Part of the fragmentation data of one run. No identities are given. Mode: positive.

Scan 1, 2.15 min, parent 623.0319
[623.032,100] [558.015,23] [541.004,8] [540.004,78] [477.984,31] [475.989,16] [457.979,5] [455.982,16] [415.965,11] [413.972,10] [393.964,14] [351.950,5] [331.944,10] [329.949,4] [289.931,5]

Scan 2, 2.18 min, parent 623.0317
[623.032,100] [559.019,4] [558.016,24] [541.008,8] [540.005,76] [477.986,30] [475.990,17] [457.977,5] [455.983,15] [415.965,8] [413.970,11] [393.963,15] [353.946,4] [351.953,6] [331.944,9] [289.932,5]

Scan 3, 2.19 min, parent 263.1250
[176.063,4] [175.067,22] [159.041,3] [158.038,24] [157.054,32] [149.087,5] [148.061,4] [136.052,5] [135.067,5] [132.019,11] [130.041,21] [121.058,7] [120.055,100] [116.045,28] [103.028,15] [86.066,4] [84.051,3] [70.032,9]

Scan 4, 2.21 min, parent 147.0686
[147.069,100] [145.054,11] [133.045,3] [132.043,52] [131.036,54] [129.029,2] [128.025,3] [121.060,2] [120.056,6] [118.041,1] [106.035,1] [105.028,3] [104.025,2] [95.021,2] [93.042,3] [91.025,4] [80.018,2] [77.008,2]

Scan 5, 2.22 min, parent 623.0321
[623.031,100] [558.016,26] [541.007,8] [540.004,79] [478.986,4] [477.985,29] [475.989,17] [457.980,5] [455.982,18] [415.967,11] [413.971,11] [393.964,15] [373.957,4] [353.947,4] [351.951,5] [331.943,7] [291.926,4] [289.931,7]

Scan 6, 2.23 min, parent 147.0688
[147.069,100] [145.052,16] [133.049,3] [132.044,69] [131.036,64] [128.025,4] [120.056,11] [118.041,3] [117.031,3] [106.038,4] [104.021,2] [93.044,3] [91.026,2] [77.007,3]

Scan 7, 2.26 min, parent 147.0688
[147.069,100] [145.053,9] [133.047,3] [132.044,40] [131.036,51] [129.019,2] [128.025,4] [121.059,2] [120.055,14] [118.039,3] [117.033,1] [106.036,3] [105.020,2] [104.022,2] [93.041,2] [91.026,2] [84.056,1] [77.007,2]

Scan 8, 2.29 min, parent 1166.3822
[765.255,10] [764.254,36] [763.251,100] [746.241,2] [745.240,5] [487.170,5] [404.126,4]

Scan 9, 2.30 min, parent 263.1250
[250.078,4] [175.066,11] [172.932,5] [158.039,10] [157.054,13] [154.919,8] [136.907,14] [136.038,22] [135.067,5] [132.021,5] [130.040,9] [121.059,8] [120.055,100] [118.894,8] [116.045,26] [103.027,16] [84.051,2] [70.033,8]

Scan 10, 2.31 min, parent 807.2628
[406.133,3] [405.130,18] [404.126,100] [269.064,3] [212.999,10] [137.040,3] [136.038,52]

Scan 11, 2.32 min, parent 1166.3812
[765.256,11] [764.253,39] [763.250,100] [746.243,3] [745.243,6] [487.172,5] [404.125,10]

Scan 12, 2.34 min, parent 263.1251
[175.066,11] [158.038,9] [157.054,12] [135.068,6] [132.021,5] [130.040,9] [121.058,7] [120.055,100] [116.045,25] [103.027,13] [84.051,2] [70.033,6]

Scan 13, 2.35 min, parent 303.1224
[303.123,4] [286.113,3] [285.111,30] [267.099,3] [225.086,5] [224.078,3] [221.091,2] [208.081,3] [207.074,11] [206.066,4] [196.076,11] [195.073,100] [182.064,4]

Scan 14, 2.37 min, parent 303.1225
[303.122,6] [286.114,3] [285.111,31] [267.099,3] [249.087,2] [225.086,5] [224.080,3] [208.080,3] [207.074,13] [206.066,5] [196.077,13] [195.073,100] [188.052,2] [182.063,3] [156.058,3] [144.078,4] [143.095,3] [84.051,2]

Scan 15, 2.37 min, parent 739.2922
[739.292,100] [610.218,28] [609.214,89] [591.204,38] [581.217,14] [468.168,19] [452.145,13] [451.141,41] [433.131,54] [423.146,13] [415.118,16] [365.107,13] [364.106,71] [346.094,38] [277.069,41] [259.056,14] [249.072,35] [131.058,12]

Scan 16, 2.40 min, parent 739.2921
[739.292,100] [610.219,28] [609.215,82] [592.210,14] [591.203,44] [581.220,14] [468.167,19] [451.142,38] [433.130,45] [423.145,14] [415.119,15] [365.109,16] [364.105,64] [346.095,39] [277.069,40] [249.072,30] [246.094,14] [163.038,25]

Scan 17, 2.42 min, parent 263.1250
[178.040,3] [151.065,2] [135.067,2] [121.058,6] [120.055,100] [116.045,24] [103.027,14] [84.052,2] [70.034,5]

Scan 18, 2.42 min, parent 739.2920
[739.292,100] [610.219,30] [609.215,99] [592.208,17] [591.203,46] [468.169,26] [451.142,47] [434.133,17] [433.130,53] [423.146,17] [415.120,18] [365.108,18] [364.106,77] [346.095,45] [277.069,50] [249.073,39] [246.093,19] [163.039,63]

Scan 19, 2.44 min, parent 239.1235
[222.116,6] [221.112,49] [221.076,53] [203.064,12] [193.079,37] [179.061,5] [176.107,12] [175.103,100] [175.066,13] [161.049,11] [151.064,7] [148.076,10] [147.069,76] [134.072,34] [133.052,56] [119.035,25] [107.034,22] [106.038,8]

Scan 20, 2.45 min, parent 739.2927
[739.293,100] [610.217,28] [609.215,82] [591.204,37] [468.170,19] [451.142,37] [434.133,11] [433.130,46] [423.145,16] [415.118,16] [365.109,16] [364.106,65] [346.094,39] [277.069,41] [249.073,30] [246.093,15] [163.039,98] [145.027,24]

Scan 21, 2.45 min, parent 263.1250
[174.092,4] [146.073,2] [135.067,3] [121.059,8] [120.055,100] [116.044,23] [103.027,10] [84.052,2] [70.034,8]

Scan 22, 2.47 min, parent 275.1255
[275.126,18] [273.110,32] [255.099,35] [255.063,26] [237.086,18] [227.066,83] [209.090,55] [202.069,34] [195.073,60] [184.056,79] [156.057,45] [147.068,16] [132.057,71] [130.041,18] [128.083,18] [120.055,23] [109.051,17] [70.033,100]

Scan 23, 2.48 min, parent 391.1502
[391.151,100] [389.183,10] [309.169,11] [259.099,15] [245.101,11] [231.120,12] [230.124,15] [216.106,11] [213.105,11] [173.088,17] [159.070,11] [147.068,21] [136.052,10] [128.083,14] [120.056,18] [116.045,13] [84.051,18] [70.034,14]

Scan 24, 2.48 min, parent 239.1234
[237.146,3] [222.115,5] [221.111,46] [221.076,4] [198.085,5] [176.107,12] [175.103,100] [164.086,4] [148.089,15] [147.068,5] [134.072,7] [133.052,42] [126.030,5] [120.038,4] [119.035,38] [107.034,10] [106.038,10] [84.050,6]

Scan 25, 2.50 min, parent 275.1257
[273.111,19] [255.098,41] [255.061,8] [237.087,9] [227.066,27] [210.093,13] [209.090,100] [202.069,9] [195.073,16] [184.056,25] [182.069,14] [156.058,12] [155.063,8] [132.056,16] [118.027,15] [107.032,7] [103.027,8] [70.034,31]

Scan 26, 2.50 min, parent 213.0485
[213.049,4] [195.035,2] [186.056,11] [185.052,100] [168.042,7] [167.039,71] [141.030,2] [140.026,22] [97.048,3]

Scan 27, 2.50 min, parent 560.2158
[558.271,5] [518.226,9] [517.228,28] [516.224,100] [440.141,5] [439.137,20] [347.097,20] [329.086,11] [319.101,16] [315.121,9] [314.114,12] [313.107,24] [301.091,5] [287.125,6] [286.117,6] [285.111,15] [267.100,6] [213.107,8]

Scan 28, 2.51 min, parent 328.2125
[230.141,8] [229.138,100] [221.111,4] [215.122,47] [197.110,5] [188.053,5] [183.129,7] [183.038,7] [175.100,6] [169.113,15] [156.058,6] [146.038,5] [120.056,8] [110.044,6] [86.067,16] [84.051,11] [72.049,7] [70.033,33]

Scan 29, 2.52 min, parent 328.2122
[326.155,5] [230.141,7] [229.138,100] [215.122,60] [183.131,10] [183.040,8] [169.114,8] [146.037,6] [144.058,6] [129.078,5] [120.055,9] [116.044,9] [110.043,9] [98.033,6] [86.067,16] [84.051,11] [72.049,9] [70.033,46]

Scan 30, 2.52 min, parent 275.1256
[273.110,14] [256.101,8] [255.098,45] [255.061,8] [227.065,32] [210.094,19] [209.090,100] [202.068,16] [195.074,11] [184.056,33] [182.072,15] [168.060,8] [156.058,27] [132.056,7] [118.028,12] [110.044,9] [103.027,12] [70.033,12]

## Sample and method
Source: Amycolatopsis sp. AA4
MS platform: impact HD
Preparation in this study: Culture on ISP2 agar 4 days, extracted with 50% MeOH/water, freeze-dried and resuspended; UltiMate 3000 UPLC, Kinetex 1.7 um C18 column, Bruker Maxis Impact Q-TOF, ESI positive.
This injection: genome: CP024894; time: 4 days; medium: ISP2 agar; strain: AA4; extract: 50% methanol in water; method: C18 reversed phase, positive ESI, Q-TOF (impact HD)
Dataset: Amycolatopsis sp AA4 - small dataset
